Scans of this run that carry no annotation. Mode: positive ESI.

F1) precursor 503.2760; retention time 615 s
large (>30%): 503.2810
medium (5-30%): 196.9822 / 198.0913 / 439.1865 / 457.2751 / 500.3719 / 501.2644
small (<5%): 133.0852 / 241.1028 / 501.3318

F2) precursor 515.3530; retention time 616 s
large (>30%): 515.3547
medium (5-30%): 150.1283 / 283.2662 / 512.2516 / 512.5089 / 513.4304

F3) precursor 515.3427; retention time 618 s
large (>30%): 142.0866 / 171.0747 / 258.2189 / 353.2410 / 386.2202 / 469.3235 / 479.3579 / 498.4248 / 512.4881 / 513.4834

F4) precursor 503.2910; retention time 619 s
large (>30%): 503.2838
medium (5-30%): 163.9723 / 319.2982 / 415.2290 / 433.2057 / 501.3232 / 501.3695
small (<5%): 457.2762

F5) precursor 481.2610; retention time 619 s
large (>30%): 479.3199
medium (5-30%): 89.0499 / 227.1951 / 329.1862 / 479.2363 / 479.5262
small (<5%): 277.8048 / 361.1597

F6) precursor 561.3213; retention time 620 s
large (>30%): 559.3830 / 561.3226
medium (5-30%): 183.0647 / 282.2805 / 352.2622 / 515.3219 / 559.5233
small (<5%): 263.2401 / 282.2220 / 545.4977

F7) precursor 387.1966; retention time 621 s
large (>30%): 387.1985
medium (5-30%): 341.1995 / 385.2556
small (<5%): 103.0376 / 385.2205

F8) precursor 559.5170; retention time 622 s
large (>30%): 559.5209
medium (5-30%): 123.1205 / 203.1225 / 252.2921 / 310.3355 / 447.2188 / 457.2864 / 515.3218 / 555.3586 / 556.4979

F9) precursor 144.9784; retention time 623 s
large (>30%): 121.9633 / 131.9609
medium (5-30%): 116.9708 / 124.0273 / 144.9819

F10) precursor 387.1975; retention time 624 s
large (>30%): 387.2015
medium (5-30%): 283.1498 / 341.1851 / 371.2299 / 385.2524 / 385.2934
small (<5%): 243.1172 / 385.1843 / 385.2186

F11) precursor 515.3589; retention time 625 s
large (>30%): 137.1283 / 215.7977 / 244.2867 / 411.2844 / 454.3539 / 467.3686 / 469.3100 / 471.2953 / 472.3253 / 512.5146

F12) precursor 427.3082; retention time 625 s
large (>30%): 111.0783 / 177.1289 / 230.9863 / 303.2209 / 425.2905 / 425.4932

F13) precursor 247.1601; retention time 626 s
large (>30%): 124.0861
medium (5-30%): 125.0938 / 148.0916 / 149.0858 / 165.1205

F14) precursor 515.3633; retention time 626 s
large (>30%): 515.3563
medium (5-30%): 256.2477 / 443.0123 / 512.1964 / 512.4135 / 512.5150 / 512.9799 / 513.2209 / 513.2654 / 513.3634

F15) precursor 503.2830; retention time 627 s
large (>30%): 503.2834
medium (5-30%): 87.0426 / 168.0719 / 248.1696 / 435.2690 / 457.2749 / 482.9936 / 500.5124 / 501.2896 / 501.3765

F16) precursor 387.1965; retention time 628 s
large (>30%): 387.2008
medium (5-30%): 207.0498 / 385.2544
small (<5%): 173.0906 / 341.1902

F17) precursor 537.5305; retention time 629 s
large (>30%): 282.2793 / 537.5370
medium (5-30%): 281.2957 / 283.2830 / 299.3026
small (<5%): 535.3348

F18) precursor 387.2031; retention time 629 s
large (>30%): 341.2060 / 385.2531
medium (5-30%): 149.1315 / 168.0786 / 283.1483

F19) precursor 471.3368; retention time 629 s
large (>30%): 87.0453 / 157.1375 / 198.0395 / 214.7930 / 425.3413 / 427.2625 / 450.9417 / 468.1075 / 469.2590 / 469.3149

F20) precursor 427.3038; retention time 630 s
large (>30%): 427.3015
medium (5-30%): 156.9831

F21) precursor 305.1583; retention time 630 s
large (>30%): 305.1553
medium (5-30%): 169.0027 / 204.0685 / 303.1343 / 303.3018

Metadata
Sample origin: Homo sapiens
Instrument: maXis
Study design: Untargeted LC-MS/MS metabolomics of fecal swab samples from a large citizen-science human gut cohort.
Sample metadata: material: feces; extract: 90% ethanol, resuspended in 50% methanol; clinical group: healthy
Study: AmericanGut3K dataset
Keywords: Fecal
